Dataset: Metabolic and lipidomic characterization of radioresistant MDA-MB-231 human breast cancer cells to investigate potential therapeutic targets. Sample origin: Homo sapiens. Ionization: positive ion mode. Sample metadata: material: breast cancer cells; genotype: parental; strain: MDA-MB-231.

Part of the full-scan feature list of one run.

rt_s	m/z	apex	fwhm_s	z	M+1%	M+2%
27	1015.1	1.7e4	3	-	-	-
27	577.0	2.2e4	4	-	-	-
27	522.4	1.7e4	12	-	-	-
27	686.2	1.6e4	1	-	-	-
27	747.5	2.5e4	8	-	-	-
27	790.9	2.3e4	3	1	75	-
27	828.9	2.3e4	2	-	-	-
27	1034.2	2.0e4	2	-	-	-
27	763.6	1.8e4	4	-	-	-
27	532.8	1.8e4	1	-	-	-
27	676.0	1.7e4	3	-	-	-
27	1061.9	1.7e4	3	-	-	-
27	718.5	2.9e4	15	-	-	-
27	986.3	2.6e4	4	-	-	-
27	748.5	2.4e4	8	-	-	-
27	810.6	2.4e4	5	1	74	-
27	778.5	1.9e4	1	-	-	-
27	685.3	1.8e4	8	-	-	-
27	784.0	1.8e4	0	-	-	-
27	1035.7	2.4e4	6	-	-	-
27	835.3	2.0e4	10	-	-	-
27	596.0	1.8e4	5	-	-	-
27	897.3	1.8e4	5	1	72	-
27	1034.9	1.8e4	5	-	-	-
27	1055.9	1.7e4	8	-	-	-
27	1042.7	1.6e4	3	-	-	-
27	808.7	2.9e4	8	-	-	-
27	592.5	2.3e4	4	-	-	-
27	818.0	2.2e4	1	-	-	-
27	724.4	1.8e4	4	-	-	-
27	731.9	1.6e4	2	-	-	-
27	734.5	3.1e4	4	-	-	-
27	508.7	2.7e4	5	-	-	-
27	609.1	2.3e4	5	-	-	-
27	839.8	2.0e4	3	-	-	-
27	685.8	2.0e4	2	1	43	-
27	1070.1	1.9e4	7	-	-	-
27	1015.4	1.7e4	1	-	-	-
27	777.3	1.6e4	6	-	-	-
27	828.0	1.9e4	2	-	-	-
27	816.1	1.8e4	3	-	-	-
27	1033.3	1.8e4	2	-	-	-
27	769.5	1.8e4	7	-	-	-
27	600.7	1.8e4	7	-	-	-
27	770.6	1.6e4	2	-	-	-
27	1157.0	1.6e4	1	-	-	-
28	1034.1	1.9e4	11	-	-	-
28	565.1	1.9e4	7	-	-	-
28	730.7	1.8e4	1	-	-	-
28	705.4	1.7e4	7	-	-	-
28	670.0	1.7e4	3	-	-	-
28	943.9	1.6e4	1	-	-	-
28	987.6	1.6e4	3	-	-	-
28	720.1	3.4e4	1	-	-	-
28	831.9	2.1e4	5	-	-	-
28	794.5	2.1e4	10	-	-	-
28	627.1	2.0e4	9	-	-	-
28	791.2	1.8e4	4	-	-	-
28	1039.7	1.8e4	4	-	-	-
28	1042.4	1.6e4	5	-	-	-
28	946.2	1.6e4	1	-	-	-
28	616.9	1.6e4	5	-	-	-
28	848.9	1.6e4	1	-	-	-
28	537.2	2.2e4	4	-	-	-
28	772.5	1.9e4	8	-	-	-
28	613.1	1.8e4	11	-	-	-
28	1032.3	1.8e4	5	-	-	-
28	576.3	1.8e4	6	-	-	-
28	1090.1	1.7e4	3	-	-	-
28	798.9	2.3e4	7	-	-	-
28	748.4	2.2e4	9	-	-	-
28	744.5	2.0e4	8	1	70	-
28	1056.6	2.0e4	3	-	-	-
28	670.8	1.7e4	7	-	-	-
28	816.7	2.9e4	12	-	-	-
28	564.3	2.4e4	2	-	-	-
28	795.6	2.3e4	9	-	-	-
28	780.4	1.9e4	8	1	44	-
28	616.0	1.8e4	3	-	-	-
28	834.5	1.7e4	2	-	-	-
28	625.0	1.6e4	10	-	-	-
28	1016.4	1.6e4	3	1	76	-
28	895.8	3.2e4	5	-	-	-
28	610.6	2.6e4	9	-	-	-
28	719.5	2.3e4	7	-	-	-
28	775.3	2.0e4	2	-	-	-
28	718.1	2.0e4	3	-	-	-
28	598.8	1.8e4	5	-	-	-
28	615.0	1.7e4	12	-	-	-
28	532.2	3.6e4	3	-	-	-
28	1043.8	1.7e4	13	-	-	-
28	578.2	2.7e4	1	-	-	-
28	895.1	2.3e4	5	-	-	-
28	594.0	2.2e4	7	-	-	-
28	1169.5	1.9e4	3	-	-	-
28	480.6	1.8e4	2	-	-	-
28	627.4	1.7e4	5	-	-	-
28	838.4	1.7e4	1	-	-	-
28	770.2	1.7e4	2	1	75	-
29	595.1	3.3e4	8	-	-	-
29	812.5	2.5e4	3	-	-	-
29	894.2	1.8e4	5	-	-	-
29	774.0	1.7e4	1	-	-	-
29	1039.3	2.7e4	4	-	-	-
29	768.5	2.7e4	4	-	-	-
29	735.5	2.3e4	7	-	-	-
29	811.5	2.2e4	6	1	68	-
29	1094.8	1.9e4	3	-	-	-
29	984.4	1.7e4	1	-	-	-
29	585.3	2.9e4	4	-	-	-
29	1036.9	2.6e4	3	-	-	-
29	612.1	1.9e4	9	-	-	-
29	600.8	1.7e4	7	-	-	-
29	831.1	1.6e4	4	-	-	-
29	536.9	1.6e4	1	-	-	-
29	704.9	1.6e4	1	-	-	-
29	808.4	2.2e4	5	-	-	-
29	721.1	2.0e4	6	-	-	-
29	775.4	2.0e4	17	-	-	-
29	815.3	2.9e4	2	-	-	-
29	985.4	2.6e4	1	1	61	-
29	776.0	2.1e4	10	-	-	-
29	625.1	2.0e4	6	-	-	-
29	533.3	1.6e4	2	-	-	-
29	895.5	3.0e4	3	-	-	-
29	595.6	2.3e4	8	-	-	-
29	677.0	2.0e4	4	-	-	-
29	686.9	1.9e4	3	-	-	-
29	796.7	1.9e4	3	-	-	-
29	1072.9	1.8e4	1	-	-	-
29	986.8	1.8e4	1	-	-	-
29	1069.6	1.6e4	3	-	-	-
29	792.2	1.8e4	14	-	-	-
29	821.4	1.8e4	5	-	-	-
29	840.6	1.7e4	7	-	-	-
29	818.0	2.5e4	3	-	-	-
29	808.6	2.5e4	2	1	59	-
29	796.3	2.4e4	5	-	-	-
29	811.0	2.3e4	3	1	67	-
29	1015.4	2.2e4	7	-	-	-
29	806.4	2.0e4	14	-	-	-
29	824.8	1.9e4	11	-	-	-
29	824.4	1.7e4	2	-	-	-
29	671.2	1.6e4	13	-	-	-
29	813.5	1.6e4	2	-	-	-
29	611.0	2.9e4	7	-	-	-
29	565.0	2.3e4	12	-	-	-
29	686.1	1.9e4	7	-	-	-
29	561.2	1.8e4	4	-	-	-
29	1072.2	1.7e4	6	-	-	-
29	575.8	1.6e4	11	-	-	-
30	774.5	2.4e4	10	-	-	-
30	1071.8	1.9e4	4	-	-	-
30	776.1	1.7e4	4	-	-	-
30	610.0	3.1e4	4	-	-	-
30	532.2	3.0e4	2	-	-	-
30	706.5	2.8e4	7	-	-	-
30	1038.4	2.2e4	4	-	-	-
30	586.2	2.0e4	2	-	-	-
30	680.0	1.8e4	12	-	-	-
30	778.3	1.8e4	7	-	-	-
30	577.0	2.7e4	2	-	-	-
30	576.7	2.4e4	5	-	-	-
30	677.0	1.8e4	1	-	-	-
30	504.7	1.7e4	1	-	-	-
30	733.5	3.3e4	8	-	-	-
30	1014.6	2.6e4	2	-	-	-
30	831.5	2.3e4	3	-	-	-
30	704.6	2.3e4	3	1	57	-
30	747.7	2.1e4	2	-	-	-
30	783.9	2.1e4	1	-	-	-
30	791.2	1.9e4	6	-	-	-
30	1085.8	1.7e4	3	-	-	-
30	680.6	1.6e4	1	-	-	-
30	825.7	1.6e4	3	-	-	-
30	508.6	2.4e4	3	-	-	-
30	792.6	1.6e4	5	-	-	-
30	692.5	1.6e4	2	-	-	-
30	747.5	2.4e4	10	-	-	-
30	1039.1	2.4e4	7	-	-	-
30	592.2	2.1e4	10	-	-	-
30	585.2	2.6e4	3	-	-	-
30	579.3	2.5e4	6	-	-	-
30	1034.2	2.2e4	3	-	-	-
30	692.0	2.0e4	2	-	-	-
30	830.3	2.0e4	2	-	-	-
30	590.6	1.7e4	5	-	-	-
30	599.1	1.7e4	5	-	-	-
30	685.0	1.7e4	3	-	-	-
30	834.3	1.6e4	4	-	-	-
30	794.5	2.5e4	7	-	-	-
30	721.1	1.9e4	2	-	-	-
30	684.1	1.9e4	5	-	-	-
30	945.1	1.7e4	12	-	-	-
31	746.7	3.1e4	2	-	-	-
31	594.1	2.5e4	4	-	-	-
31	1041.6	2.3e4	3	-	-	-
31	763.1	2.0e4	2	-	-	-
31	504.6	2.0e4	7	-	-	-
31	578.6	3.2e4	14	-	-	-
31	816.3	2.5e4	8	-	-	-
31	1168.4	2.2e4	10	-	-	-
31	822.1	2.1e4	8	-	-	-
31	763.4	2.0e4	3	-	-	-
31	612.4	1.9e4	9	-	-	-
31	688.1	1.7e4	6	1	63	-
31	641.3	1.7e4	2	-	-	-
31	703.6	2.4e4	8	-	-	-
31	822.7	2.1e4	5	-	-	-
31	1170.3	1.8e4	1	-	-	-
31	1071.6	1.7e4	6	1	72	-
31	817.0	3.2e4	6	-	-	-
31	795.6	2.5e4	5	-	-	-
31	810.5	2.3e4	6	-	-	-
31	798.6	2.3e4	11	-	-	-
31	785.4	3.5e4	3	-	-	-
31	706.8	2.2e4	2	-	-	-
31	1042.0	2.0e4	10	-	-	-
31	772.6	1.9e4	8	-	-	-
31	1088.4	1.8e4	2	1	74	-
31	578.6	3.5e4	9	-	-	-
31	986.6	2.1e4	1	-	-	-
31	1014.9	1.8e4	1	-	-	-
31	780.6	1.7e4	5	-	-	-
31	757.8	1.7e4	1	-	-	-
31	795.3	1.7e4	3	-	-	-
31	1040.0	1.6e4	6	-	-	-
31	782.6	3.5e4	9	1	52	-
31	562.6	1.8e4	1	-	-	-
31	705.7	1.7e4	3	-	-	-
31	773.7	1.6e4	1	-	-	-
31	818.2	3.0e4	1	-	-	-
31	735.6	2.3e4	5	-	-	-
31	616.9	2.0e4	5	-	-	-
31	677.0	1.9e4	5	-	-	-
31	504.5	1.7e4	4	-	-	-
32	748.5	2.3e4	7	-	-	-
32	746.2	2.1e4	1	-	-	-
32	775.5	2.0e4	1	-	-	-
32	610.8	2.8e4	15	-	-	-
32	1156.4	2.6e4	3	-	-	-
32	611.8	2.4e4	1	-	-	-
32	775.2	2.3e4	4	-	-	-
32	896.2	2.1e4	2	-	-	-
32	721.3	2.1e4	5	-	-	-
32	607.6	1.9e4	3	-	-	-
32	522.9	1.9e4	7	-	-	-
32	1055.3	1.8e4	3	-	-	-
32	704.7	1.7e4	2	-	-	-
32	945.1	1.7e4	4	-	-	-
32	1129.9	1.6e4	2	-	-	-
32	598.4	1.6e4	1	-	-	-
32	508.6	2.2e4	5	-	-	-
32	1033.0	1.7e4	3	-	-	-
32	550.7	1.7e4	1	-	-	-
32	615.1	1.6e4	5	-	-	-
32	1036.3	2.8e4	7	-	-	-
32	733.7	2.7e4	1	-	-	-
32	719.6	2.5e4	9	-	-	-
32	943.6	2.2e4	5	-	-	-
32	685.1	2.1e4	6	-	-	-
32	733.2	2.1e4	1	-	-	-
32	776.4	2.0e4	7	-	-	-
32	835.0	2.0e4	3	-	-	-
32	821.2	1.7e4	1	-	-	-
32	758.1	3.5e4	3	-	-	-
32	768.4	2.5e4	5	-	-	-
32	776.0	1.9e4	6	-	-	-
32	704.5	2.7e4	3	-	-	-
32	782.8	2.6e4	1	-	-	-
32	774.6	2.5e4	7	-	-	-
32	833.1	2.4e4	7	-	-	-
32	1034.6	2.2e4	8	-	-	-
32	1169.7	1.9e4	3	-	-	-
32	1014.9	1.8e4	2	-	-	-
32	680.2	1.6e4	4	-	-	-
32	770.5	1.6e4	5	-	-	-
32	791.3	2.1e4	3	-	-	-
32	744.6	2.0e4	4	-	-	-
32	742.5	1.7e4	2	-	-	-
32	1043.0	1.7e4	5	1	83	-
32	826.6	1.7e4	6	-	-	-
33	895.4	2.8e4	1	-	-	-
33	1008.0	1.8e4	1	-	-	-
33	592.0	1.7e4	4	-	-	-
33	580.5	1.6e4	1	-	-	-
33	932.2	1.6e4	1	-	-	-
33	706.5	2.6e4	4	-	-	-
33	594.2	2.5e4	3	-	-	-
33	1036.5	2.5e4	3	-	-	-
33	564.4	2.2e4	1	-	-	-
33	609.6	1.8e4	1	-	-	-
33	1032.7	1.8e4	6	-	-	-
33	835.3	1.8e4	4	-	-	-
33	627.1	1.7e4	5	-	-	-
33	808.7	2.8e4	4	-	-	-
33	576.6	2.8e4	7	-	-	-
33	796.7	2.8e4	5	-	-	-
33	562.7	2.4e4	1	-	-	-
33	595.2	2.3e4	1	-	-	-
33	616.8	1.7e4	10	-	-	-
33	626.2	1.6e4	4	-	-	-
33	721.4	2.6e4	10	-	-	-
33	1168.5	2.2e4	8	1	89	-
33	719.9	1.9e4	1	-	-	-
33	1040.7	1.7e4	6	-	-	-
33	633.0	1.7e4	2	-	-	-
33	835.8	1.7e4	5	-	-	-
33	1007.5	1.7e4	2	-	-	-
33	703.4	2.6e4	3	-	-	-
33	808.2	2.2e4	3	-	-	-
33	809.4	2.0e4	9	-	-	-
33	598.3	1.8e4	2	-	-	-
33	1061.6	1.7e4	3	-	-	-
33	1045.1	1.6e4	1	-	-	-
33	895.7	3.1e4	18	-	-	-
33	718.5	2.8e4	7	-	-	-
33	704.5	2.5e4	6	-	-	-
33	609.0	2.3e4	12	-	-	-
33	1036.9	2.3e4	10	-	-	-
33	598.4	1.8e4	8	-	-	-
33	944.3	1.7e4	8	-	-	-
33	532.4	3.1e4	1	-	-	-
33	1042.5	2.4e4	13	1	61	-
33	577.0	2.2e4	2	-	-	-
33	763.6	2.1e4	5	-	-	-
33	684.2	1.6e4	2	-	-	-
34	734.0	2.9e4	3	-	-	-
34	797.1	2.6e4	10	-	-	-
34	944.0	2.3e4	10	-	-	-
34	796.8	2.2e4	7	-	-	-
34	766.5	1.8e4	1	-	-	-
34	823.7	1.6e4	7	-	-	-
34	812.5	1.8e4	4	-	-	-
34	815.5	1.8e4	2	-	-	-
34	824.1	1.6e4	4	-	-	-
34	593.8	1.8e4	6	-	-	-
34	793.1	1.7e4	12	-	-	-
34	768.5	3.4e4	7	-	-	-
34	895.6	3.4e4	1	1	68	-
34	810.5	2.3e4	5	-	-	-
34	834.8	2.1e4	2	-	-	-
34	813.5	1.8e4	3	-	-	-
34	1014.9	1.7e4	2	-	-	-
34	600.7	1.7e4	7	-	-	-
34	561.2	1.7e4	2	-	-	-
34	1056.2	1.6e4	3	-	-	-
34	815.1	2.9e4	5	-	-	-
34	1037.0	2.6e4	8	-	-	-
34	1034.0	2.3e4	10	-	-	-
34	703.4	2.2e4	9	-	-	-
34	811.7	2.1e4	4	-	-	-
34	822.1	1.7e4	1	-	-	-
34	624.1	1.7e4	2	-	-	-
34	762.3	3.1e4	5	-	-	-
34	585.1	3.0e4	1	-	-	-
34	593.0	2.5e4	10	-	-	-
34	797.0	2.0e4	3	-	-	-
34	626.7	1.9e4	2	-	-	-
34	1071.1	1.7e4	2	1	99	-
34	1044.8	1.6e4	3	-	-	-
34	562.5	2.7e4	1	-	-	-
34	808.1	2.2e4	6	-	-	-
34	1168.0	1.8e4	4	-	-	-
34	564.7	1.8e4	2	-	-	-
34	836.4	1.7e4	5	1	59	-
34	733.6	3.3e4	1	-	-	-
34	734.5	3.2e4	9	-	-	-
34	1168.4	3.0e4	3	-	-	-
34	985.1	2.7e4	5	1	68	-
34	1033.0	2.4e4	5	-	-	-
34	773.1	1.9e4	7	-	-	-
34	730.4	1.8e4	6	-	-	-
34	774.3	1.7e4	2	-	-	-
34	827.2	1.7e4	2	-	-	-
34	1033.6	1.6e4	2	-	-	-
34	769.4	1.6e4	4	-	-	-
35	759.3	3.3e4	7	-	-	-
35	1036.4	2.8e4	14	-	-	-
35	814.1	2.2e4	7	-	-	-
35	832.7	2.2e4	9	-	-	-
35	687.2	1.6e4	3	-	-	-
35	608.6	2.8e4	9	-	-	-
35	812.5	2.2e4	4	-	-	-
35	613.1	2.1e4	3	-	-	-
35	575.9	2.0e4	3	-	-	-
35	770.5	2.0e4	3	-	-	-
35	1025.7	1.6e4	2	-	-	-
35	704.0	2.6e4	1	-	-	-
35	1015.1	2.1e4	2	1	64	-
35	836.3	2.1e4	5	-	-	-
35	1073.5	2.0e4	1	1	61	-
35	612.5	1.7e4	1	-	-	-
35	707.5	1.6e4	8	-	-	-
35	1035.8	3.0e4	11	-	-	-
35	744.5	2.0e4	4	-	-	-
35	1058.7	1.9e4	3	1	65	-
35	791.3	1.9e4	4	-	-	-
35	824.0	1.9e4	13	-	-	-
35	480.7	1.9e4	7	-	-	-
